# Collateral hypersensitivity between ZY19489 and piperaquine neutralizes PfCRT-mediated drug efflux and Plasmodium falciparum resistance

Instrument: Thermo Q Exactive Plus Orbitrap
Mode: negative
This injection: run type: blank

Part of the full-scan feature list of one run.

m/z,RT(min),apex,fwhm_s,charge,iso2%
300.127,0.83,8.0e4,30,-,-
201.026,0.84,1.6e5,7,1,14
100.934,0.88,5.8e4,89,-,-
299.006,0.89,2.0e5,9,1,-
381.009,0.89,8.0e4,7,-,-
156.991,0.92,4.8e5,7,1,7
127.001,0.92,4.7e5,9,1,-
387.026,0.92,3.2e5,5,1,-
169.048,0.92,2.5e5,8,1,-
291.007,0.92,2.4e5,7,1,-
209.004,0.92,2.2e5,8,-,-
320.997,0.92,1.4e5,5,-,-
373.011,0.92,1.2e5,7,-,-
469.029,0.92,9.5e4,5,1,-
403.000,0.92,8.2e4,5,-,-
238.994,0.92,8.1e4,6,-,-
250.166,1.03,1.9e5,8,-,-
300.127,1.10,8.8e4,17,-,-
160.935,1.22,1.9e5,18,-,-
104.035,1.27,1.1e5,6,-,-
181.066,1.30,8.1e4,4,-,-
286.114,1.31,1.8e5,5,-,-
217.048,1.34,4.2e5,10,1,-
244.067,1.34,3.4e5,9,1,-
323.096,1.34,1.7e5,9,1,-
207.068,1.34,7.2e4,12,-,-
257.088,1.34,6.3e4,9,-,-
363.151,1.35,3.3e5,6,1,-
370.140,1.35,2.5e5,7,1,47
102.976,1.36,1.1e5,6,-,-
271.103,1.36,8.1e4,10,-,-
219.045,1.37,1.3e5,10,-,-
181.088,1.37,8.8e4,5,-,-
181.098,1.37,6.7e4,4,-,-
181.047,1.37,6.2e4,7,-,-
279.049,1.37,5.8e4,10,-,-
151.061,1.45,6.1e4,10,-,-
357.156,1.46,7.0e4,534,-,-
171.103,1.60,5.2e5,514,-,-
234.135,1.61,2.5e5,351,-,-
248.187,1.62,1.8e5,222,1,-
340.198,1.62,1.4e5,243,1,-
209.067,1.65,2.5e5,4,1,-
199.038,1.65,6.8e4,4,-,-
116.072,1.67,1.5e5,7,-,-
165.077,1.86,1.5e5,6,-,-
225.098,1.87,1.4e5,6,-,-
300.127,2.04,1.1e5,167,-,-
116.929,2.99,4.0e5,263,-,-
137.036,3.09,9.9e4,8,-,-
239.033,3.31,1.0e5,8,-,-
132.030,4.23,9.0e4,10,-,-
164.072,6.39,5.9e4,11,-,-
158.939,6.53,7.7e4,271,-,-
232.975,6.62,1.0e5,100,-,-
207.968,6.72,6.0e4,248,-,-
116.929,6.90,4.1e5,125,-,-
249.978,7.13,2.0e5,144,1,-
264.160,7.17,2.2e5,6,1,-
202.145,7.20,6.4e4,7,-,-
281.124,7.21,7.2e4,6,-,-
204.942,7.21,5.8e4,49,-,-
418.833,7.22,6.3e4,62,-,-
160.935,7.23,3.1e5,345,-,-
105.017,7.24,1.5e5,37,-,-
291.989,7.24,1.4e5,39,-,-
159.939,7.24,9.5e4,344,-,-
263.994,7.24,7.5e4,28,-,-
104.021,7.26,6.7e4,33,-,-
304.230,7.34,3.2e5,9,1,-
202.987,7.34,1.7e5,64,1,-
290.215,7.34,1.5e5,7,1,-
115.921,7.34,6.7e4,52,-,-
234.976,7.36,8.7e4,53,-,-
235.119,7.36,7.9e4,120,-,-
100.934,7.37,1.2e5,42,-,-
130.944,7.37,1.1e5,44,-,-
299.006,7.37,7.5e4,29,-,-
303.234,7.37,6.9e4,9,-,-
155.002,7.38,1.9e5,64,-,-
218.103,7.39,3.3e5,5,1,-
208.075,7.39,1.1e5,5,-,-
204.124,7.40,9.7e4,5,-,-
238.107,7.42,1.4e5,5,-,-
218.101,7.42,9.7e4,6,-,-
285.255,7.42,9.1e4,5,1,-
310.218,7.42,8.5e4,5,-,-
119.035,7.43,8.8e4,8,-,-
289.213,7.43,8.1e4,6,-,-
299.234,7.43,5.9e4,5,-,-
310.203,7.44,2.6e5,5,1,-
172.134,7.44,1.6e5,6,1,-
296.187,7.44,8.5e4,10,-,-
150.056,7.44,7.8e4,14,-,-
111.004,7.45,4.6e5,16,-,-
109.009,7.45,3.9e5,14,1,23
96.970,7.45,3.7e5,61,-,-
131.010,7.45,3.4e5,8,-,-
129.015,7.45,2.7e5,10,-,-
175.017,7.45,2.4e5,19,-,-
110.008,7.45,2.3e5,8,-,-
108.012,7.45,1.9e5,14,-,-
85.008,7.45,1.9e5,14,-,-
174.021,7.45,1.8e5,20,-,-
157.010,7.45,1.5e5,7,-,-
130.014,7.45,1.3e5,8,-,-
128.018,7.45,1.2e5,14,-,-
173.022,7.45,1.2e5,22,-,-
167.014,7.45,1.1e5,4,-,-
172.025,7.45,9.6e4,22,-,-
123.007,7.45,8.2e4,22,-,-
156.013,7.45,7.3e4,5,-,-
189.033,7.45,6.9e4,7,-,-
106.017,7.45,6.6e4,14,-,-
127.019,7.45,6.2e4,13,-,-
120.027,7.45,6.0e4,24,-,-
176.017,7.45,5.8e4,18,-,-
157.007,7.46,2.5e5,18,-,-
156.011,7.46,1.9e5,18,-,-
219.087,7.46,1.4e5,7,-,-
107.013,7.46,1.2e5,13,-,-
345.276,7.46,1.0e5,8,1,-
177.013,7.46,8.7e4,17,-,-
188.037,7.46,7.0e4,22,-,-
120.015,7.46,5.9e4,23,-,-
121.011,7.47,2.0e5,62,-,-
101.005,7.47,1.8e5,110,-,-
125.023,7.47,8.8e4,14,-,-
155.014,7.47,7.0e4,20,-,-
142.979,7.47,6.0e4,14,-,-
119.035,7.52,2.5e5,9,-,-
105.019,7.52,2.1e5,64,-,-
228.197,7.52,7.6e4,79,-,-
258.207,7.52,6.7e4,53,-,-
242.213,7.54,6.5e4,53,-,-
178.973,7.57,6.1e4,31,-,-
146.046,7.65,6.2e4,7,-,-
166.035,7.65,5.9e4,22,-,-
154.015,7.66,4.7e5,22,-,-
197.808,7.66,2.8e5,5,-,-
195.811,7.66,2.0e5,6,-,-
153.018,7.66,1.1e5,23,-,-
199.805,7.67,1.3e5,5,-,-
211.074,7.67,8.9e4,7,-,-
92.928,7.67,7.4e4,4,-,-
167.031,7.67,7.0e4,23,-,-
165.018,7.67,5.9e4,22,-,-
208.075,7.68,1.3e5,6,-,-
116.973,7.68,1.3e5,7,-,-
264.137,7.68,8.1e4,7,-,-
209.059,7.68,6.1e4,7,-,-
197.022,7.71,1.0e5,17,-,-
219.087,7.73,1.9e5,13,-,-
218.103,7.76,8.7e4,8,-,-
119.035,7.80,3.4e5,14,-,-
181.030,7.81,3.2e5,6,-,-
132.035,7.81,1.9e5,6,-,-
178.038,7.81,1.3e5,6,-,-
136.026,7.81,1.1e5,6,-,-
183.025,7.81,9.3e4,6,-,-
161.023,7.81,8.4e4,6,-,-
187.042,7.82,4.4e5,5,1,-
134.031,7.82,3.5e5,6,-,-
114.024,7.82,2.9e5,6,-,-
179.034,7.82,2.3e5,6,-,-
157.012,7.82,2.2e5,8,-,-
190.053,7.82,2.1e5,10,1,16
180.033,7.82,1.7e5,6,-,-
189.058,7.82,1.6e5,7,-,-
177.038,7.82,1.1e5,7,-,-
186.046,7.82,1.0e5,5,-,-
205.030,7.82,9.9e4,6,-,-
179.056,7.82,9.4e4,5,-,-
262.130,7.82,7.5e4,7,-,-
225.037,7.82,7.2e4,6,-,-
224.040,7.82,6.0e4,6,-,-
204.034,7.83,7.6e4,6,-,-
247.014,7.83,6.3e4,7,-,-
253.031,7.83,6.3e4,8,-,-
218.103,7.85,7.3e4,3,-,-
191.037,7.85,7.0e4,95,-,-
223.082,7.91,1.4e5,128,-,-
94.981,7.91,1.4e5,5,-,-
218.103,7.94,9.2e4,5,-,-
219.087,7.95,2.5e5,13,-,-
210.039,7.95,1.0e5,5,-,-
198.022,7.95,1.0e5,76,-,-
117.019,7.95,7.9e4,85,-,-
163.061,7.96,3.9e5,127,-,-
119.035,7.96,2.7e5,20,-,-
199.018,7.96,1.1e5,101,-,-
218.103,8.00,1.0e5,5,-,-
219.087,8.03,2.6e5,5,-,-
175.098,8.03,1.9e5,108,-,-
185.043,8.06,1.1e5,71,-,-
218.103,8.06,8.7e4,4,-,-
119.016,8.06,8.1e4,111,-,-
149.043,8.06,8.0e4,97,-,-
205.072,8.06,6.1e4,7,-,-
181.072,8.10,1.7e5,128,-,-
